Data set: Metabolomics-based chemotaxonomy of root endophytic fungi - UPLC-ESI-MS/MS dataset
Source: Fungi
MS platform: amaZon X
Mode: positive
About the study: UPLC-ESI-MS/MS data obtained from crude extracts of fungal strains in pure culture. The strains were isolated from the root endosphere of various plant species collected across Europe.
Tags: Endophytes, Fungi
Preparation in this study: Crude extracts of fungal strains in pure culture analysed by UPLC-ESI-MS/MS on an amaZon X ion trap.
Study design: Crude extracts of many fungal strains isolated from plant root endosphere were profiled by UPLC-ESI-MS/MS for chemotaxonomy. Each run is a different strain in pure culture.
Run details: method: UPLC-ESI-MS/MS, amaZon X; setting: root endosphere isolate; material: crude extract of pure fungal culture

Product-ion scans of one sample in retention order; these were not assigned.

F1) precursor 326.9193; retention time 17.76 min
mass/charge,height
311.6785,4
306.9906,4
306.0844,3
303.0042,3
299.1839,6
296.0853,3
295.1212,5
292.1197,5
285.0531,5
284.0413,6
277.0668,4
271.1256,8
267.1544,3
266.1155,4
251.9487,3
251.0418,7
245.0183,8
231.2177,3
230.9798,3
230.1438,4
209.9793,8
198.9819,7
187.2036,17
186.2213,100
185.1073,3
184.1413,4
158.9131,3
154.9904,3

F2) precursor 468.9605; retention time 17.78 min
mass/charge,height
467.1822,35
447.3775,26
434.2461,31
432.7344,20
426.7159,21
426.2728,27
420.2992,53
419.8311,34
419.2726,25
413.7273,34
413.2437,31
412.7164,35
412.2146,23
406.2173,27
405.2150,25
399.2215,40
392.7965,40
392.2084,35
385.7561,24
341.1870,22
339.1815,80
337.1354,100
335.1279,26
328.6716,27
327.1906,48
300.2043,35
299.2694,39
212.9085,29

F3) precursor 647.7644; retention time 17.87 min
mass/charge,height
630.4191,2
606.1631,2
603.2653,3
593.4432,3
593.2666,3
592.3472,21
591.3465,54
536.2782,4
535.3243,7
479.2232,3
443.2516,5
442.2896,20
441.2532,100
440.8688,4
423.2397,3
403.1788,3
387.1699,2
386.1967,11
385.2048,42
367.0649,4
348.1411,3
347.1244,20
329.1549,27
311.0575,2
292.0871,3
291.0876,17
273.0505,5
235.0312,9

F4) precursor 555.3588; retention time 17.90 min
mass/charge,height
553.5858,38
553.2111,24
551.7722,31
550.0254,36
539.1158,28
537.6620,41
537.2740,87
536.4237,24
536.0608,43
535.0529,45
533.6587,51
531.9948,60
530.6782,27
521.1810,28
505.9593,31
501.3655,26
493.2002,88
474.2422,26
454.9088,26
441.2632,24
436.0220,74
397.0217,44
371.1880,100
319.8032,24
298.2665,36
258.9907,27
225.2093,25
213.1156,27

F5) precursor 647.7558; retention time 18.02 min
mass/charge,height
645.8321,2
630.6274,2
630.2935,2
593.3414,2
592.3477,15
591.4916,5
591.3047,44
557.2615,3
536.2631,9
535.2871,4
479.1997,3
443.2787,3
442.2851,24
441.2621,100
423.1206,5
401.7611,2
386.2189,4
385.1915,36
348.1433,6
347.2839,2
347.1311,15
330.2173,3
329.1518,19
291.0963,16
289.9282,3
273.0256,6
235.0629,8
217.0078,2

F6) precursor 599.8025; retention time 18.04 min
mass/charge,height
582.3922,16
581.4763,15
581.1798,13
580.6709,14
580.4316,100
580.0848,14
577.4938,28
575.5844,18
571.6306,31
570.3994,13
566.4606,13
562.5049,30
555.2087,36
545.5345,37
543.4391,43
525.5381,19
518.5656,21
512.2872,18
502.0849,13
430.3032,19
414.2092,14
412.3969,15
410.1780,15
385.8668,14
364.0279,22
319.2088,13
213.1468,19
189.2079,23

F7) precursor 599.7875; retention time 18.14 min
mass/charge,height
588.6469,21
582.8357,34
581.6152,28
581.1643,27
580.6271,100
578.7425,16
577.4950,23
571.5531,15
568.4592,36
562.2745,38
558.8819,18
556.7091,27
555.7748,26
545.3511,25
543.4202,24
527.3628,16
444.7796,19
430.8991,14
410.2438,20
387.2407,20
375.2409,16
345.0846,19
336.8030,20
331.0529,20
305.1470,16
301.0997,19
283.2090,15
263.1161,23

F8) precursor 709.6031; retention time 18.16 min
mass/charge,height
707.3717,4
702.3055,5
700.5550,4
695.2501,55
694.2347,59
693.3099,100
677.3792,5
670.2103,4
667.9905,4
664.2902,22
663.3767,28
655.2581,8
654.2829,12
653.3030,16
649.8080,5
649.4609,7
631.3858,4
631.2460,7
612.6193,7
611.4548,8
544.6783,8
531.1789,4
487.0872,5
435.3032,7
424.1469,5
343.2407,5
266.0843,7
237.0380,7

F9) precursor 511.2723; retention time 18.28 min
mass/charge,height
507.3661,23
501.5218,25
498.1158,57
494.8969,25
493.8346,30
488.8503,27
487.0545,21
486.1286,33
481.4910,34
473.6819,32
464.0529,30
456.0843,36
452.9904,23
451.3070,21
450.9775,23
449.2423,58
439.1795,69
435.8452,100
435.1167,28
423.0845,25
413.2999,26
407.4281,39
378.2924,28
361.8344,25
338.0844,47
327.1694,35
326.0847,23
281.3030,27

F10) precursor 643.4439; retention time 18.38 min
mass/charge,height
639.2404,29
626.3061,26
625.2460,34
621.4599,32
610.2720,37
600.3893,26
599.3801,57
599.1530,100
594.8344,46
589.6473,33
588.9906,56
588.3312,37
584.5241,29
562.0983,29
550.8871,42
544.1154,28
529.7094,31
499.0081,30
496.8675,49
485.9599,33
449.1762,29
432.3031,40
361.8968,34
313.1155,31
308.0845,30
303.9292,69
292.2723,33
286.9593,34

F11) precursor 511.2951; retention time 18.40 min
mass/charge,height
505.6750,22
505.3545,27
495.1859,55
493.7123,22
493.3725,27
493.0938,37
491.3157,100
491.0693,24
490.8244,87
489.6999,27
489.1856,48
488.2290,23
484.8982,17
474.5489,62
471.4966,26
471.0934,26
468.1781,23
467.1479,46
449.4593,17
438.4605,17
421.3041,22
418.9281,19
413.2739,19
411.1158,22
404.9912,26
387.8031,34
361.2088,20
338.2407,23

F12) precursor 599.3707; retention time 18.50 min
mass/charge,height
590.3968,31
583.9567,20
583.4603,20
583.0225,21
581.1781,29
580.5887,26
579.9270,38
578.6729,19
577.1079,22
575.7098,18
570.3616,19
563.2117,30
561.0859,19
555.2452,100
552.6440,19
540.1973,38
521.2101,20
500.1517,38
499.0482,20
493.2714,51
475.7429,30
427.6791,21
405.3352,20
396.9905,19
347.1155,19
335.9999,23
303.1782,20
256.8654,17

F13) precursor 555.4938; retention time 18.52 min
mass/charge,height
552.8669,31
546.0088,50
538.5041,50
537.1210,90
536.6475,41
531.4731,56
528.1258,46
527.5787,83
524.9294,53
523.4317,30
519.0650,78
517.4743,41
511.3634,42
510.8211,49
508.7286,32
499.4158,52
497.1391,64
496.1622,66
492.5124,31
472.7436,62
458.0554,40
455.2140,100
450.1158,49
438.9976,76
433.2684,45
429.7407,35
362.9164,77
361.8423,51

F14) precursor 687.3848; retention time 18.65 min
mass/charge,height
669.7416,29
669.2560,28
668.3629,89
647.0437,57
646.5851,33
644.0867,33
643.2327,83
641.4468,31
640.2917,100
637.1156,97
630.2164,51
628.5441,29
625.0333,65
622.3975,28
621.7718,37
618.8206,33
617.3145,28
607.8421,47
607.0398,30
597.4904,62
595.5325,26
594.2175,43
589.0206,33
581.2930,62
513.3967,49
496.9794,40
449.3034,41
361.8328,34

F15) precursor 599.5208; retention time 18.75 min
mass/charge,height
582.2107,35
580.9123,37
575.1411,60
573.1467,54
571.6602,72
569.8077,83
566.8972,52
557.1799,82
554.2968,100
552.4512,42
552.0912,39
542.5891,37
540.6036,55
539.0541,90
537.0962,53
528.4283,71
512.1416,34
498.1155,51
494.3680,77
493.1831,38
492.4314,42
489.2551,71
483.8667,41
482.8662,53
449.1309,68
405.2403,57
375.8306,57
201.2407,75

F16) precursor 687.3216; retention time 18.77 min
mass/charge,height
679.2048,33
671.2093,39
670.2177,38
669.4026,100
668.1361,52
655.9617,47
652.3030,33
644.2507,41
643.2965,74
641.1016,27
640.2997,38
631.2083,51
613.4152,35
611.9078,31
611.1781,27
608.2602,41
601.8981,30
599.2927,83
595.8911,45
589.1118,51
588.8030,32
586.5825,47
549.8969,36
511.1177,26
361.8689,97
355.7104,31
345.0218,35
306.1784,29

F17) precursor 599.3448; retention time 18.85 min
mass/charge,height
594.2448,69
586.4591,47
581.1782,35
578.0222,59
576.0724,100
572.3134,31
569.5217,32
559.7090,32
555.3932,82
554.2448,36
551.9668,55
546.2452,36
542.7139,52
537.8967,32
537.2135,33
537.0604,43
536.1783,30
528.0530,38
509.1636,28
501.7408,46
496.5530,40
494.8343,60
458.9292,32
408.1470,37
393.0275,32
373.8040,27
358.7719,32
317.1156,53

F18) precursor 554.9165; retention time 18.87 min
mass/charge,height
536.2653,100
535.7104,53
532.1761,30
527.7594,26
514.5170,37
511.3080,37
510.7413,29
507.5530,41
504.2104,31
503.3087,20
501.9614,28
497.1863,24
496.8347,26
495.7098,28
495.1150,56
494.3344,21
481.2095,22
477.9101,35
472.9728,22
457.8348,29
455.7501,33
455.2058,51
453.2404,22
433.2686,43
429.8997,37
423.2094,34
362.8796,44
352.8970,23

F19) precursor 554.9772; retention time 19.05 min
mass/charge,height
514.4604,45
509.5833,23
500.8672,34
466.9283,100
439.2404,40
405.0104,5
334.1672,5
156.1463,75

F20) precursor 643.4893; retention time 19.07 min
mass/charge,height
641.1754,17
640.6953,16
636.5224,6
624.4278,27
622.7742,21
600.5177,77
594.8992,100
593.0211,15
582.9591,13
581.3342,30
572.4563,9
555.2094,78
552.9282,45
550.8361,22
506.8300,4
506.3030,21
446.2405,31
429.3045,16
270.0482,6

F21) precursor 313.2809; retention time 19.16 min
mass/charge,height
299.2076,8
296.2734,60
268.2720,44
257.2512,33
253.1459,10
240.0825,8
239.2136,15
235.2717,17
233.0838,23
227.1158,22
214.2404,16
187.0525,12
183.1780,17
181.0531,36
173.2080,7
164.1160,13
149.0843,100
136.9283,22
123.1364,22
109.1219,100
107.1138,10

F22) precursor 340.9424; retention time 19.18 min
mass/charge,height
323.1351,66
322.1782,34
321.2661,5
297.1150,23
293.8327,15
285.2010,100
271.0531,69
267.1656,10
267.0533,26
265.2090,23
247.2715,21
245.1154,23
239.1155,19
227.1133,14
224.2774,4
211.2711,32
171.1151,48
167.1781,21
153.0841,25
130.0825,13
123.0530,67
121.1459,10
109.0571,36
105.0218,43

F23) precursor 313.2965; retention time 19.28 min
mass/charge,height
296.0615,33
294.1777,27
293.3141,8
293.0521,13
271.1765,15
257.2477,100
239.2720,71
219.0514,15
215.0530,33
201.1468,53
173.0839,21
151.0524,34
149.0844,22
126.0215,32
124.9914,50
121.0530,19

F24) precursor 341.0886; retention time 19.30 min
mass/charge,height
328.7986,5
317.3951,10
287.8921,3
285.2138,35
282.3031,24
277.0104,2
265.2927,100
247.8348,35
247.0845,18
231.2094,44
223.0216,22
185.0250,18
137.1157,73
125.1155,17
112.0222,22
107.1156,29
